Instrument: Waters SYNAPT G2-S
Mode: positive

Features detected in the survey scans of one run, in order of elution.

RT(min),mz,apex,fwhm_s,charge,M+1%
3.36,423.140,6.4e2,11,-,-
3.36,187.108,6.4e2,9,-,-
3.36,333.144,5.6e2,6,-,-
3.38,177.054,1.8e3,4,-,-
3.38,152.057,1.7e3,10,-,-
3.38,247.074,1.2e3,8,-,-
3.38,761.225,9.7e2,5,-,-
3.38,325.118,8.9e2,4,-,-
3.38,293.148,6.6e2,12,-,-
3.38,282.130,6.4e2,9,-,-
3.38,274.078,6.4e2,8,-,-
3.38,285.114,5.7e2,13,-,-
3.40,404.109,1.2e3,4,-,-
3.40,388.135,7.4e2,5,-,-
3.40,194.117,7.3e2,10,-,-
3.40,341.095,6.5e2,6,-,-
3.40,330.227,6.0e2,13,-,-
3.40,160.076,5.8e2,8,-,-
3.40,266.150,5.7e2,9,-,-
3.41,321.142,8.1e2,4,-,-
3.41,191.081,7.8e2,10,-,-
3.41,264.087,5.2e2,18,-,-
3.43,136.076,1.5e3,10,-,-
3.43,409.182,1.5e3,5,-,-
3.43,182.190,1.0e3,33,-,-
3.43,246.169,8.4e2,12,-,-
3.43,250.143,8.0e2,21,-,-
3.43,188.034,7.6e2,4,-,-
3.43,193.098,5.9e2,13,-,-
3.43,270.090,5.6e2,9,-,-
3.43,309.130,5.5e2,16,-,-
3.43,160.039,5.2e2,6,-,-
3.45,179.118,2.7e3,8,1,9
3.45,259.097,2.5e3,5,-,-
3.45,206.045,1.8e3,4,1,22
3.45,261.123,1.7e3,5,-,-
3.45,175.148,1.6e3,5,-,-
3.45,158.096,1.2e3,6,-,-
3.45,133.101,1.0e3,6,-,-
3.45,425.155,9.8e2,6,-,-
3.45,310.175,9.5e2,5,-,-
3.45,162.092,9.5e2,8,-,-
3.45,149.059,9.1e2,8,-,-
3.45,166.072,7.7e2,8,-,-
3.45,218.092,7.7e2,6,-,-
3.45,119.085,7.5e2,5,-,-
3.45,132.113,7.2e2,6,-,-
3.45,122.060,6.9e2,6,-,-
3.45,387.105,6.6e2,4,-,-
3.45,211.169,6.5e2,4,-,-
3.45,371.130,6.4e2,5,-,-
3.45,132.081,6.2e2,6,-,-
3.45,130.050,6.1e2,12,-,-
3.45,836.235,5.7e2,25,-,-
3.45,407.166,5.7e2,14,-,-
3.45,208.097,5.3e2,20,-,-
3.45,325.212,5.0e2,5,-,-
3.45,302.117,5.0e2,6,-,-
3.47,301.116,2.1e3,5,1,9
3.47,146.096,2.0e3,5,-,-
3.47,120.081,1.7e3,8,-,-
3.47,233.128,1.5e3,5,-,-
3.47,285.121,1.3e3,8,-,-
3.47,329.101,1.3e3,7,-,-
3.47,163.123,1.1e3,5,-,-
3.47,161.107,9.9e2,6,-,-
3.47,550.626,9.4e2,35,-,-
3.47,357.082,8.6e2,6,-,-
3.47,176.107,8.2e2,5,-,-
3.47,290.159,8.0e2,20,-,-
3.47,341.107,7.3e2,5,-,-
3.47,205.134,7.2e2,14,-,-
3.47,174.103,6.7e2,5,-,-
3.47,184.028,6.1e2,6,-,-
3.47,220.096,6.1e2,10,-,-
3.47,206.019,5.9e2,7,-,-
3.47,173.132,5.4e2,11,-,-
3.47,144.102,5.1e2,13,-,-
3.48,182.067,2.0e3,9,-,-
3.48,107.049,1.9e3,15,-,-
3.48,224.089,1.4e3,6,1,19
3.48,190.045,1.4e3,7,-,-
3.48,151.086,1.3e3,10,-,-
3.48,274.107,1.1e3,6,-,-
3.48,154.072,1.0e3,9,-,-
3.48,324.154,8.8e2,5,-,-
3.48,184.042,8.0e2,8,-,-
3.48,501.962,6.9e2,7,-,-
3.48,156.113,6.1e2,10,-,-
3.48,315.137,5.8e2,7,-,-
3.48,149.107,5.4e2,16,-,-
3.48,351.083,5.3e2,6,-,-
3.48,384.050,5.2e2,10,-,-
3.48,297.088,5.1e2,12,-,-
3.48,368.076,5.0e2,10,-,-
3.50,181.097,1.9e3,7,-,-
3.50,445.111,1.5e3,5,-,-
3.50,368.170,1.4e3,6,-,-
3.50,267.120,1.3e3,17,-,-
3.50,269.080,1.3e3,5,-,-
3.50,268.300,1.1e3,39,-,-
3.50,326.146,1.1e3,8,-,-
3.50,224.128,8.1e2,12,-,-
3.50,260.149,7.0e2,9,-,-
3.50,212.092,5.5e2,12,-,-
3.53,832.239,2.4e3,42,-,-
3.53,146.060,2.3e3,12,-,-
3.53,238.105,1.4e3,14,-,-
3.53,240.121,7.6e2,7,-,-
3.53,487.505,7.1e2,20,-,-
3.53,208.180,6.6e2,10,-,-
3.53,153.040,6.4e2,8,-,-
3.53,200.128,6.1e2,9,-,-
3.53,331.132,5.8e2,7,-,-
3.53,196.170,5.7e2,5,-,-
3.53,388.393,5.6e2,34,-,-
3.53,177.164,5.6e2,7,-,-
3.55,180.102,1.5e3,15,-,-
3.55,183.113,7.7e2,7,-,-
3.55,225.159,7.6e2,14,-,-
3.55,259.075,6.4e2,13,-,-
3.55,210.111,5.3e2,20,-,-
3.56,263.085,1.6e3,13,-,-
3.56,319.176,1.1e3,11,-,-
3.56,126.055,1.0e3,21,-,-
3.56,177.102,9.2e2,25,-,-
3.56,463.254,8.4e2,7,-,-
3.56,424.197,7.4e2,8,-,-
3.56,246.040,7.2e2,8,-,-
3.56,268.057,6.9e2,7,-,-
3.56,252.084,6.6e2,15,-,-
3.56,303.136,5.9e2,4,-,-
3.56,182.048,5.6e2,6,-,-
3.56,328.169,5.3e2,19,-,-
3.58,158.027,2.0e3,5,-,-
3.58,834.238,1.7e3,41,-,-
3.58,274.164,9.0e2,8,-,-
3.58,166.086,7.5e2,30,-,-
3.58,168.102,6.4e2,8,-,-
3.58,127.122,5.4e2,6,-,-
3.60,515.536,1.3e3,37,-,-
3.60,159.149,9.6e2,6,-,-
3.60,225.123,5.2e2,20,-,-
3.61,441.115,2.5e3,5,1,24
3.61,123.044,2.2e3,5,-,-
3.61,308.104,2.2e3,5,-,-
3.61,216.123,1.6e3,7,-,-
3.61,133.064,1.5e3,5,-,-
3.61,154.086,1.3e3,15,-,-
3.61,309.109,1.0e3,5,-,-
3.61,479.069,8.2e2,6,1,28
3.61,495.044,7.3e2,6,-,-
3.61,182.081,6.1e2,18,-,-
3.63,267.101,1.1e3,5,-,-
3.63,234.133,9.1e2,8,-,-
3.63,365.102,6.9e2,8,-,-
3.63,339.124,6.0e2,5,-,-
3.63,296.160,5.5e2,17,-,-
3.63,132.101,5.4e2,5,-,-
3.63,226.107,5.1e2,6,-,-
3.63,209.154,5.0e2,27,-,-
3.63,134.118,5.0e2,7,-,-
3.65,519.112,1.7e3,5,-,-
3.65,449.107,1.6e3,5,-,-
3.65,310.212,1.3e3,12,1,33
3.65,173.139,9.1e2,6,-,-
3.65,191.143,8.4e2,8,-,-
3.67,290.152,1.6e3,10,-,-
3.67,761.218,1.1e3,43,1,49
3.67,455.167,1.1e3,10,-,-
3.67,199.063,7.9e2,6,-,-
3.67,279.093,7.1e2,19,-,-
3.67,227.139,6.6e2,17,-,-
3.67,170.081,6.6e2,14,-,-
3.67,221.044,6.3e2,6,-,-
3.67,212.089,5.5e2,9,-,-
3.67,155.118,5.2e2,11,-,-
3.68,165.066,2.6e3,7,1,15
3.68,237.148,2.5e3,11,-,-
3.68,213.087,1.3e3,8,1,12
3.68,147.044,1.1e3,17,-,-
3.68,304.165,6.3e2,11,-,-
3.68,240.123,6.2e2,9,-,-
3.68,119.049,5.3e2,6,-,-
3.68,324.201,5.1e2,11,-,-
3.68,434.241,5.0e2,4,-,-
3.70,281.147,8.0e2,18,-,-
3.70,439.193,6.4e2,12,-,-
3.70,173.080,6.2e2,10,-,-
3.70,325.138,5.9e2,7,-,-
3.70,297.121,4.9e2,16,-,-
3.72,416.262,1.4e3,10,1,33
3.72,269.149,8.2e2,5,-,-
3.72,290.148,8.2e2,11,-,-
3.72,205.097,6.5e2,7,-,-
3.72,143.118,5.7e2,5,-,-
3.72,611.188,5.2e2,8,-,-
3.74,109.076,1.3e3,7,-,-
3.77,146.117,2.8e3,11,1,17
3.77,167.081,5.9e2,8,-,-
3.80,256.104,2.2e3,8,1,14
3.80,229.154,7.8e2,23,-,-
3.82,324.227,5.6e2,5,-,-
3.82,686.207,5.5e2,10,-,-
3.83,160.097,7.9e2,6,-,-
3.83,132.138,7.1e2,8,-,-
3.83,285.122,6.2e2,13,-,-
3.83,142.086,5.5e2,8,-,-
3.85,306.964,1.0e3,11,-,-
3.85,158.421,7.8e2,10,-,-
3.85,198.072,7.2e2,11,-,-
3.85,491.117,5.5e2,4,-,-
3.85,302.150,5.3e2,12,-,-
3.87,322.939,8.8e2,11,-,-
3.87,197.118,8.1e2,4,-,-
3.87,151.039,6.2e2,7,-,-
3.87,158.399,6.2e2,8,-,-
3.87,158.481,6.0e2,3,-,-
3.87,158.458,5.7e2,9,-,-
3.87,179.044,5.2e2,5,-,-
3.88,267.058,2.1e3,8,1,12
3.88,191.045,1.1e3,9,-,-
3.88,112.112,1.0e3,9,-,-
3.88,758.225,9.6e2,8,-,-
3.88,155.045,9.4e2,7,-,-
3.88,158.413,8.4e2,7,-,-
3.88,102.055,7.4e2,7,-,-
3.88,125.035,6.1e2,7,-,-
3.88,245.076,5.0e2,7,-,-
3.90,209.056,2.3e3,7,-,-
3.90,151.079,8.4e2,6,-,-
3.90,167.071,7.6e2,8,-,-
3.90,114.091,7.4e2,7,-,-
3.90,158.383,5.6e2,5,-,-
3.92,162.055,2.3e3,10,1,21
3.92,144.081,2.1e3,6,1,15
3.92,217.097,6.5e2,5,-,-
3.94,175.148,1.2e3,6,-,-
3.94,140.107,1.1e3,10,-,-
3.94,285.144,1.1e3,5,-,-
3.94,149.059,1.0e3,9,1,17
3.94,158.081,9.3e2,6,-,-
3.94,341.180,5.8e2,5,-,-
3.95,135.080,2.4e3,4,-,-
3.95,319.136,2.0e3,5,-,-
3.95,379.135,1.7e3,6,1,32
3.95,335.110,1.2e3,9,1,19
3.95,363.162,1.2e3,6,-,-
3.95,189.052,1.2e3,6,-,-
3.95,423.162,1.1e3,6,1,22
3.95,455.167,8.5e2,4,-,-
3.95,439.193,8.1e2,4,-,-
3.95,266.139,7.7e2,18,1,21
3.95,269.009,7.4e2,10,-,-
3.95,513.187,7.1e2,6,-,-
3.95,290.991,6.6e2,5,-,-
3.95,343.149,6.4e2,5,-,-
3.97,197.077,1.0e3,11,-,-
3.97,147.044,5.7e2,9,-,-
3.99,261.217,7.8e2,4,-,-
3.99,220.060,5.2e2,6,-,-
4.00,399.125,1.1e3,6,1,20
4.00,471.067,1.1e3,4,-,-
4.00,415.100,7.5e2,7,-,-
4.00,610.186,7.0e2,12,-,-
4.00,126.055,6.7e2,10,-,-
4.00,154.061,6.5e2,6,-,-
4.00,455.094,6.5e2,4,-,-
4.00,179.070,6.0e2,5,-,-
4.00,123.044,5.9e2,4,-,-
4.02,177.163,1.3e3,5,-,-
4.02,411.198,1.0e3,5,-,-
4.02,103.054,9.1e2,5,-,-
4.02,137.060,8.9e2,9,-,-
4.02,833.243,7.5e2,10,-,-
4.02,268.164,6.8e2,5,-,-
4.04,244.079,1.8e3,7,-,-
4.04,266.149,1.3e3,6,-,-
4.04,268.118,1.0e3,8,1,19
4.04,138.055,1.0e3,15,-,-
4.04,550.627,7.3e2,6,-,-
4.04,427.172,7.3e2,9,-,-
4.07,260.053,6.2e2,7,-,-
4.07,516.249,6.0e2,6,-,-
4.08,188.034,2.8e3,6,1,6
4.08,178.050,1.6e3,6,-,-
4.08,201.066,1.4e3,6,-,-
4.08,282.144,9.9e2,5,-,-
4.08,165.102,9.9e2,5,-,-
4.08,615.401,7.3e2,6,1,37
4.08,175.148,7.0e2,7,-,-
4.10,299.054,2.0e3,4,1,19
4.10,177.054,1.1e3,5,-,-
4.10,305.160,8.2e2,8,-,-
4.10,145.028,7.0e2,6,-,-
4.12,203.081,2.7e3,5,1,16
4.12,263.102,2.7e3,5,-,-
4.12,503.116,2.5e3,4,1,30
4.12,188.070,2.3e3,5,1,16
4.12,175.086,1.8e3,4,-,-
4.12,255.065,1.5e3,4,-,-
4.12,285.084,1.4e3,5,-,-
4.12,445.075,1.4e3,5,-,-
4.12,158.060,1.0e3,6,-,-
4.12,146.060,1.0e3,6,-,-
4.12,217.097,7.3e2,5,-,-
4.12,301.059,7.2e2,5,-,-
4.12,144.287,7.0e2,7,-,-
4.14,130.065,2.8e3,5,-,-
4.14,184.056,2.6e3,9,1,8
4.14,245.092,2.4e3,4,1,18
4.14,221.092,1.7e3,6,-,-
4.14,445.078,1.1e3,7,-,-
4.14,144.387,8.0e2,9,-,-
4.14,163.040,7.2e2,5,-,-
4.14,269.043,6.6e2,4,-,-
4.14,144.167,6.5e2,10,-,-
4.14,144.334,5.7e2,8,-,-
4.14,144.315,5.0e2,8,-,-
4.15,102.055,2.2e3,8,-,-
4.15,310.181,1.7e3,7,-,-
4.15,242.069,1.5e3,9,1,13
4.15,197.117,8.4e2,8,-,-
4.15,244.061,7.6e2,5,-,-
4.15,144.414,5.9e2,9,-,-
4.17,382.148,2.2e3,4,1,28
4.17,144.383,1.2e3,5,1,20
4.17,294.057,9.2e2,7,-,-
4.17,206.117,7.6e2,7,-,-
4.17,144.393,5.2e2,9,-,-
4.17,144.426,5.0e2,10,-,-
4.17,121.065,5.0e2,10,-,-
4.19,325.152,1.9e3,7,1,19
4.19,144.352,1.1e3,8,-,-
4.19,144.373,9.1e2,10,-,-
4.19,144.401,7.4e2,9,-,-
4.19,144.407,5.8e2,10,-,-
4.19,234.623,5.6e2,4,-,-
4.20,256.048,1.1e3,6,-,-
4.20,144.379,9.0e2,9,-,-
4.20,144.362,8.6e2,8,-,-
4.20,144.418,7.4e2,9,-,-
4.20,144.281,6.6e2,8,-,-
4.20,186.075,5.5e2,6,-,-
4.22,123.117,7.1e2,4,-,-
4.22,144.431,6.0e2,10,-,-
4.22,244.154,6.0e2,4,-,-
4.22,188.035,5.9e2,7,-,-
4.22,297.144,5.4e2,4,-,-
4.24,299.055,2.2e3,4,-,-
4.24,332.133,1.0e3,6,-,-
4.24,351.137,7.9e2,3,-,-
4.24,204.150,5.4e2,6,-,-
4.24,133.063,5.2e2,17,-,-
4.26,257.147,2.4e3,5,1,19
4.26,195.113,2.4e3,8,-,-
4.26,267.137,2.3e3,5,-,-
4.26,107.049,6.7e2,4,-,-
4.26,215.050,6.0e2,4,-,-
4.27,235.165,2.4e3,6,-,-
4.27,216.054,9.9e2,7,-,-
4.27,184.108,9.2e2,4,-,-
4.27,112.052,7.1e2,7,-,-
4.27,161.061,5.5e2,3,-,-
4.27,226.119,5.4e2,3,-,-
4.29,152.057,2.6e3,4,-,-
4.29,199.075,1.3e3,5,1,23
4.29,134.060,1.2e3,5,-,-
4.29,144.045,9.5e2,5,-,-
4.29,198.076,9.0e2,3,-,-
4.29,453.078,8.9e2,5,-,-
4.29,237.053,6.5e2,11,-,-
4.29,215.139,5.0e2,6,-,-
4.31,275.091,1.7e3,4,-,-
4.31,154.086,1.6e3,5,-,-
4.31,334.338,1.1e3,11,-,-
4.31,219.101,8.2e2,4,-,-
4.34,279.134,2.2e3,5,-,-
4.34,158.129,1.4e3,7,-,-
4.34,220.083,1.3e3,5,-,-
4.34,180.087,7.7e2,6,-,-
4.34,180.101,7.2e2,10,-,-
4.34,149.060,6.4e2,14,-,-
4.34,425.176,5.8e2,8,1,27
4.34,189.128,5.7e2,6,-,-
4.34,223.134,5.3e2,9,-,-
4.34,171.149,5.2e2,5,-,-
4.35,179.049,1.8e3,5,-,-
4.35,136.039,1.8e3,5,-,-
4.35,380.132,1.6e3,5,-,-
4.35,209.128,1.6e3,6,-,-
4.35,162.022,1.3e3,5,-,-
4.35,210.112,1.1e3,6,-,-
4.35,128.107,8.7e2,4,-,-
4.35,164.071,7.8e2,5,-,-
4.35,255.133,7.5e2,9,-,-
4.35,282.181,6.2e2,3,-,-
4.35,182.081,6.2e2,8,-,-
4.35,168.088,5.9e2,11,-,-
4.37,196.082,2.8e3,4,-,-
